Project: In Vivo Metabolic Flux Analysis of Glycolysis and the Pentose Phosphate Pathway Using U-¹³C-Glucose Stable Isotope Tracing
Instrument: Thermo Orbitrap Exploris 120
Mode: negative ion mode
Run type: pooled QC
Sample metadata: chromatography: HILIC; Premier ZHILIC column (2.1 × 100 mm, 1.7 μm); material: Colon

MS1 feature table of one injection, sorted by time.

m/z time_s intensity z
230.052 246 3.2e5 -
191.984 246 2.9e5 -
130.087 246 2.7e5 -
165.040 247 1.7e6 1
142.999 247 8.3e5 -
74.025 247 8.1e5 -
364.092 247 6.7e5 -
85.029 247 3.1e5 -
507.150 247 2.6e5 -
89.044 247 6.2e5 -
307.067 247 6.1e5 -
239.077 247 4.8e5 -
383.114 247 4.7e5 1
149.046 247 4.5e5 -
206.010 247 4.4e5 -
326.053 247 3.7e5 -
85.004 247 3.6e5 -
154.947 247 3.1e5 -
172.958 247 3.0e5 -
130.051 247 2.7e5 -
271.102 247 2.2e6 -
199.070 247 2.1e6 -
235.037 247 1.9e6 -
234.976 247 1.7e6 -
241.092 247 1.6e6 -
135.030 247 8.4e5 -
230.065 247 7.1e5 -
236.971 247 6.9e5 -
119.017 247 6.2e5 -
221.031 247 4.6e5 -
281.022 247 4.4e5 -
204.124 247 4.4e5 -
430.157 247 3.2e5 -
203.029 247 3.1e5 -
242.076 247 3.1e5 -
396.218 247 2.9e5 1
208.119 248 9.7e5 -
405.097 248 2.6e5 -
498.056 248 2.4e6 -
580.059 248 2.3e6 1
662.062 248 2.2e6 1
206.010 248 2.2e6 -
212.065 248 1.8e6 -
744.065 248 1.7e6 -
252.047 248 1.4e6 -
452.020 248 1.1e6 -
370.017 248 9.5e5 -
403.000 248 8.7e5 -
622.081 248 8.6e5 -
458.074 248 8.3e5 -
540.078 248 8.1e5 -
704.084 248 7.5e5 -
376.071 248 7.2e5 -
826.068 248 7.1e5 -
288.013 248 6.1e5 -
780.032 248 5.9e5 -
320.997 248 3.5e5 -
294.068 248 2.8e5 -
485.003 248 1.3e6 -
534.023 248 1.1e6 -
813.015 248 1.0e6 -
698.029 248 7.9e5 -
977.021 248 4.3e5 -
562.988 248 3.1e5 -
868.090 248 2.7e5 -
990.074 248 2.6e5 -
567.006 248 2.6e6 -
649.009 248 2.3e6 -
79.449 248 2.2e6 -
692.072 249 2.1e6 1
317.977 249 1.1e6 -
616.025 249 1.1e6 1
387.013 249 9.6e5 -
529.038 249 7.5e5 -
209.004 249 7.4e5 -
211.001 249 5.4e5 -
171.027 249 5.1e5 -
285.026 249 3.2e5 -
608.991 249 3.0e5 -
364.060 249 2.4e6 -
283.029 249 2.1e6 -
731.012 249 1.9e6 1
881.050 249 1.6e6 -
127.001 249 1.2e6 -
280.979 249 5.6e5 -
362.982 249 3.8e5 -
774.075 249 1.7e6 1
365.031 249 1.5e6 1
1003.051 249 9.8e5 -
920.547 249 9.5e5 -
563.986 249 8.4e5 -
800.050 249 5.7e5 -
96.757 249 4.4e5 -
82.003 249 3.9e5 -
137.759 249 3.6e5 -
345.015 249 2.8e5 -
619.019 249 1.0e6 -
455.013 249 9.5e5 -
1043.552 249 7.8e5 -
201.057 249 7.6e5 -
